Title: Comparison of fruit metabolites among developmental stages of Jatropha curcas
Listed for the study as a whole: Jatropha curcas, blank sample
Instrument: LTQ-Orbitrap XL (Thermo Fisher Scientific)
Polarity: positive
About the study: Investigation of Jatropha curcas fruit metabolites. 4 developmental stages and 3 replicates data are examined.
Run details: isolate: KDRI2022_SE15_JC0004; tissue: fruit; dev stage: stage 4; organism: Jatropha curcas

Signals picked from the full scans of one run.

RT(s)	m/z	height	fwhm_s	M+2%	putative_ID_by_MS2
4	102.091	2.0e6	15	-
8	132.004	7.9e5	12	-
16	158.003	6.5e6	38	-
21	102.091	1.7e6	10	-
23	143.040	7.5e5	25	-
33	102.091	2.2e6	23	-
33	130.008	1.2e6	29	-
37	102.091	1.8e6	12	-
40	130.008	1.1e6	68	-
44	130.008	1.1e6	6	-
50	143.040	7.5e5	29	-
52	158.003	5.7e6	10	-
52	177.034	1.1e6	17	-
52	132.004	6.8e5	10	-
52	199.029	6.2e5	62	-
62	177.034	1.0e6	62	-
65	102.091	2.0e6	21	-
65	132.004	6.6e5	29	-
75	102.091	2.3e6	6	-
83	102.091	2.4e6	8	-
87	102.091	2.3e6	10	-
92	102.091	2.0e6	8	-
96	132.004	5.4e5	17	-
98	102.091	2.3e6	21	-
110	158.003	4.5e6	25	-
113	102.091	1.9e6	8	-
117	102.091	2.3e6	17	-
119	143.040	6.3e5	23	-
121	177.034	9.9e5	8	-
121	121.122	5.5e5	56	-
127	158.003	4.3e6	13	-
129	177.034	1.0e6	8	-
143	177.034	1.1e6	12	-
143	143.040	5.3e5	22	-
145	130.008	7.4e5	20	-
147	102.091	2.8e6	24	-
147	121.122	8.4e5	8	-
155	121.122	8.9e5	12	-
159	158.003	3.7e6	14	-
161	102.091	2.6e6	22	-
178	121.122	1.1e6	9	-
180	158.003	2.9e6	11	-
182	102.091	2.8e6	19	-
186	121.122	1.4e6	15	-
188	102.091	2.8e6	6	-
191	102.091	2.8e6	6	-
193	158.003	2.8e6	11	-
213	158.003	3.1e6	21	-
213	102.091	2.9e6	21	-
213	103.112	5.4e5	16	-
222	121.122	1.8e6	12	-
230	102.091	2.9e6	12	-
234	103.112	6.4e5	19	-
238	177.034	9.7e5	10	-
240	158.003	2.9e6	21	-
240	103.112	7.4e5	19	-
242	102.091	3.4e6	21	-
242	121.122	2.0e6	36	-
247	177.034	9.8e5	25	-
255	121.122	1.8e6	13	-
257	177.034	8.7e5	13	-
263	102.091	3.2e6	13	-
266	103.112	7.0e5	28	-
272	102.091	3.1e6	20	-
283	110.009	1.8e7	8	16
283	243.020	5.9e5	6	-
284	110.009	2.2e7	6	-
284	129.040	1.7e6	6	-
286	111.010	3.6e6	8	-
287	151.036	4.3e7	6	17
289	152.037	5.8e6	6	7
289	187.082	8.0e5	25	16
290	110.009	3.6e7	6	12
290	128.020	4.7e6	20	14
290	129.040	2.4e6	6	-
290	171.067	1.7e6	18	-
290	182.963	6.3e5	16	-
290	337.970	5.7e5	16	-
292	170.067	1.3e7	12	13
292	223.990	1.2e7	16	27
292	265.016	9.3e6	16	27
292	156.015	2.7e6	15	11
292	242.000	2.6e6	16	26
292	423.956	1.3e6	15	-
292	243.021	1.1e6	13	25
292	200.974	9.0e5	16	27
292	425.953	6.7e5	15	21
292	424.956	5.9e5	15	-
293	151.036	5.2e7	9	1
293	110.009	3.6e7	9	1
293	152.037	6.6e6	12	6
293	111.010	4.5e6	7	-
293	284.047	4.1e6	16	27
294	129.040	2.3e6	9	12
294	169.046	1.8e6	20	13
294	309.975	8.4e5	16	39
294	268.948	8.2e5	16	-
294	129.020	6.5e5	18	-
294	189.098	5.9e5	18	11
294	382.929	5.6e5	16	-
296	254.943	1.1e6	12	15
297	151.036	3.7e7	8	-
297	153.033	7.2e6	12	-
297	140.962	1.2e6	15	-
297	181.989	8.3e5	15	-
299	110.009	1.9e7	13	-
301	110.009	1.3e7	7	-
302	547.936	6.5e5	14	-
304	103.112	6.8e5	9	-
306	102.091	2.6e6	9	-
310	158.003	8.8e5	18	-
311	810.415	2.3e6	17	-
311	121.122	2.2e6	13	-
313	102.091	2.8e6	8	-
313	147.113	2.1e6	10	-
313	133.097	1.5e6	10	-
315	121.122	2.1e6	22	-
315	103.112	7.1e5	9	-
315	201.993	6.6e5	9	-
317	102.091	2.8e6	13	-
319	1139.653	6.3e5	17	25
321	174.887	6.0e5	7	-
323	212.843	2.2e6	7	-
323	296.804	1.0e6	7	-
323	380.765	8.9e5	7	-
326	122.925	1.8e7	5	-
326	208.884	1.9e6	8	-
326	106.951	6.6e5	12	-
328	190.912	1.1e6	21	-
328	442.797	9.0e5	13	33
328	610.720	6.2e5	13	50
329	122.925	2.3e7	10	-
329	274.874	1.6e6	16	21
329	358.835	1.0e6	16	30
329	526.758	9.9e5	13	40
329	878.579	7.0e5	11	82
329	694.681	6.1e5	11	53
331	542.732	3.2e6	17	52
331	458.771	2.9e6	17	-
331	626.694	1.4e6	17	58
331	710.655	1.1e6	11	63
331	794.617	8.7e5	11	83
332	374.809	2.4e6	19	-
334	122.925	2.6e7	9	-
334	174.896	1.5e6	5	-
335	632.660	1.0e6	8	-
335	716.622	7.6e5	8	-
335	273.137	5.5e5	28	-
337	212.852	4.7e6	8	-
337	296.814	3.2e6	8	-
337	380.775	2.3e6	8	-
337	464.737	1.6e6	8	-
337	548.698	1.2e6	8	-
337	214.850	9.9e5	8	-
337	298.812	9.1e5	8	-
337	382.773	8.3e5	8	-
337	466.735	6.5e5	8	-
337	550.697	6.1e5	8	-
337	634.658	5.9e5	8	-
339	122.925	2.9e7	9	15
339	206.886	1.2e7	21	22
339	290.848	1.2e7	21	28
339	376.807	9.0e5	19	-
339	112.896	8.9e5	5	-
340	280.819	2.3e6	6	-
340	282.817	1.3e6	6	-
340	448.742	8.3e5	6	-
340	364.781	7.7e5	6	-
340	532.704	7.6e5	6	-
340	534.701	6.3e5	6	-
340	450.740	5.6e5	6	-
342	204.871	3.7e6	5	30
342	112.896	2.5e6	7	-
342	288.832	2.3e6	7	-
342	372.794	1.7e6	5	-
342	114.893	9.3e5	8	-
342	456.755	8.2e5	5	-
342	189.160	6.7e5	7	-
342	540.717	6.7e5	5	-
342	196.858	6.4e5	8	-
342	290.831	6.3e5	5	-
342	374.792	6.0e5	5	-
343	166.915	4.2e6	5	30
343	278.803	9.9e5	7	-
343	370.778	6.0e5	7	-
343	280.801	5.6e5	7	-
345	332.822	3.6e6	7	31
345	460.773	2.1e6	7	36
345	121.122	1.2e6	5	-
345	588.724	1.0e6	5	-
345	266.160	6.2e5	7	-
345	265.112	5.7e5	9	-
345	106.050	5.6e5	7	-
347	166.915	8.7e6	7	14
347	235.181	4.0e6	12	-
347	294.866	2.4e6	7	-
347	171.017	1.6e6	7	-
347	337.908	7.0e5	9	-
347	422.817	5.8e5	7	-
347	296.864	5.5e5	7	-
349	102.092	2.2e6	7	-
349	130.050	7.8e5	5	-
350	104.107	7.6e5	5	-
352	147.077	2.2e7	12	1
352	134.045	5.1e6	10	1
352	130.050	3.0e6	8	-
352	185.032	2.6e6	7	7
354	147.077	2.0e7	7	1
354	148.060	5.8e5	7	-
356	120.066	1.6e6	6	-
356	222.029	8.9e5	6	-
356	309.058	7.7e5	8	6
356	104.071	6.1e5	6	-
357	104.107	2.4e7	5	-
357	184.073	8.1e6	10	-
357	279.048	1.5e6	11	2
357	163.060	1.1e6	5	-
357	252.108	9.8e5	8	-
357	145.050	8.6e5	5	-
359	261.037	1.6e6	15	2
359	235.022	9.7e5	13	-
359	134.081	5.9e5	13	-
360	104.107	2.9e7	6	-
360	148.061	1.7e7	5	1
362	104.107	3.1e7	10	-
362	145.050	2.8e6	7	-
362	127.039	9.6e5	7	-
362	133.050	6.4e5	11	-
362	193.071	5.4e5	16	-
363	148.061	1.6e7	10	1
363	343.124	2.8e6	11	2
365	163.060	4.1e6	8	1
365	223.118	9.2e5	13	-
365	183.087	8.5e5	10	-
365	258.110	6.9e5	8	-
367	145.050	3.5e6	27	-
367	366.140	1.8e6	11	-
367	223.081	9.1e5	17	-
367	417.161	7.8e5	8	-
367	455.116	7.0e5	11	7
367	255.108	5.4e5	10	-
368	204.087	6.0e6	5	-
368	198.097	2.0e6	21	2
368	127.039	1.4e6	11	-
370	325.113	2.0e7	16	2
370	104.107	4.5e6	8	-
370	289.092	1.4e6	11	-
370	543.133	7.9e5	9	-
371	219.027	8.9e6	22	7
371	203.053	5.6e5	16	-
373	180.087	1.2e6	14	-
373	277.032	7.2e5	16	6
373	204.091	5.9e5	9	-
374	204.087	4.7e7	9	1
374	153.076	1.6e6	13	-
374	385.092	1.0e6	19	-
374	146.081	1.0e6	8	-
374	249.037	9.6e5	16	6
374	117.055	6.7e5	13	-
377	810.416	1.3e6	21	-
377	129.066	1.0e6	5	-
377	499.106	9.3e5	8	7
379	121.122	2.1e6	19	-
379	176.092	1.6e6	8	-
379	191.103	8.3e5	8	-
379	461.150	8.1e5	10	-
381	129.066	3.5e6	7	-	C5H9N2O2+
381	117.102	6.9e5	8	-
381	100.076	6.3e5	7	-
383	381.080	1.1e7	34	7
383	723.196	2.2e6	20	6
383	118.086	1.3e6	8	-
383	293.064	8.7e5	7	8
383	1065.313	7.4e5	19	15
384	174.076	1.3e6	5	-
384	255.108	1.1e6	10	-
386	127.039	1.3e6	5	-
386	685.240	7.1e5	15	7
387	325.113	1.3e7	10	2
387	360.150	7.7e6	22	2
387	174.076	3.9e6	7	-
387	343.124	2.6e6	15	2
387	163.060	2.4e6	15	-
387	388.181	2.4e6	10	2
387	289.092	1.5e6	11	1
387	543.132	1.2e6	13	6
387	522.203	8.4e5	11	-
387	342.140	6.4e5	10	-
387	487.166	6.3e5	10	-
387	160.097	6.3e5	5	-
387	276.119	5.4e5	10	-
389	145.050	3.2e6	24	-
391	238.092	1.7e6	8	-
391	127.039	1.3e6	14	-
392	160.097	8.2e6	7	-
392	116.071	1.6e6	9	-
392	702.267	1.2e6	20	8
392	1044.384	6.9e5	19	-
392	162.076	5.7e5	10	-
394	121.122	2.1e6	5	-
394	103.112	7.8e5	56	-
394	365.106	5.4e5	30	-
396	153.076	2.5e6	7	-
396	102.091	2.4e6	9	-
396	315.129	1.7e6	9	-
396	322.150	7.1e5	9	-
398	205.118	2.3e6	9	-
398	353.085	1.3e6	9	8
398	187.108	5.5e5	9	-
401	138.055	7.4e6	5	-
401	428.037	6.8e5	19	-
403	263.016	6.3e6	23	8
403	146.045	5.9e5	9	-
405	138.055	4.4e7	7	-
405	242.087	2.4e6	23	-
405	176.092	7.9e5	9	-
406	275.103	1.0e6	7	5
406	189.039	8.1e5	21	-
408	138.055	3.8e7	7	-
408	263.087	1.0e6	8	-
408	224.077	7.9e5	23	-
408	207.050	5.6e5	23	-
410	175.108	8.2e5	5	-
410	162.113	6.4e5	10	-
413	102.091	2.6e6	14	-
413	238.038	1.8e6	9	4
413	147.065	6.4e5	7	-
415	175.108	4.2e6	7	-
415	121.122	2.4e6	19	-
415	193.071	1.6e6	9	-
415	249.037	1.5e6	9	8
415	255.098	5.9e5	9	-
418	145.050	1.6e6	23	-
418	103.112	8.0e5	47	-
418	117.055	5.6e5	9	-
420	219.027	1.0e6	9	-
420	146.045	8.7e5	7	-
422	102.091	2.9e6	23	-
422	330.139	7.8e5	13	-
422	351.069	5.6e5	11	-
424	146.045	3.3e6	7	-
424	492.192	1.2e6	7	-
424	513.122	1.2e6	7	-
424	144.102	8.1e5	7	-
426	160.097	6.7e6	5	-
426	238.092	4.2e6	5	-
426	256.082	4.1e6	7	-
426	192.050	2.1e6	5	-
426	332.562	2.0e6	8	-
426	263.087	1.9e6	7	-
426	475.166	1.6e6	9	-
426	232.118	1.5e6	7	-
426	348.070	1.5e6	5	-
426	173.056	1.3e6	5	-
426	136.062	1.3e6	7	-
426	177.039	1.1e6	5	-
426	340.124	1.1e6	8	-
426	265.092	1.0e6	5	-
426	664.117	8.8e5	7	-
426	189.051	8.7e5	5	-
426	148.097	7.9e5	7	-
426	662.214	6.7e5	7	-
426	725.235	6.7e5	7	-
426	322.150	6.6e5	5	-
426	607.208	6.3e5	7	-
426	205.118	5.9e5	9	-
426	361.053	5.4e5	8	-
427	118.086	2.1e6	7	-
427	174.076	1.6e6	7	-
427	146.093	8.1e5	5	-
427	219.134	6.6e5	7	-
429	102.091	2.5e6	7	-
429	307.083	1.6e6	8	-
431	144.102	1.3e7	7	-
431	118.086	7.3e6	5	-
432	121.122	1.9e6	9	-
434	332.134	1.9e6	12	-
434	145.050	1.6e6	5	-
439	218.102	7.6e5	11	-
441	172.061	8.5e5	13	-
443	102.091	2.5e6	16	-
448	102.091	2.4e6	7	-
455	102.091	2.7e6	9	-
455	145.050	1.4e6	11	-
463	102.091	2.9e6	9	-
464	103.112	8.3e5	23	-
470	293.008	5.0e6	55	2
470	154.002	7.7e5	55	-
472	121.122	2.6e6	18	-
475	118.086	5.4e5	18	-
477	102.091	3.1e6	41	-
479	103.112	9.0e5	11	-
483	204.992	5.8e5	53	-
494	222.061	1.4e6	26	-
494	242.990	6.6e5	28	7
494	265.092	5.6e5	28	-
499	103.112	9.8e5	23	-
503	121.122	2.8e6	13	-
503	102.091	2.7e6	8	-
503	158.003	9.3e5	32	-
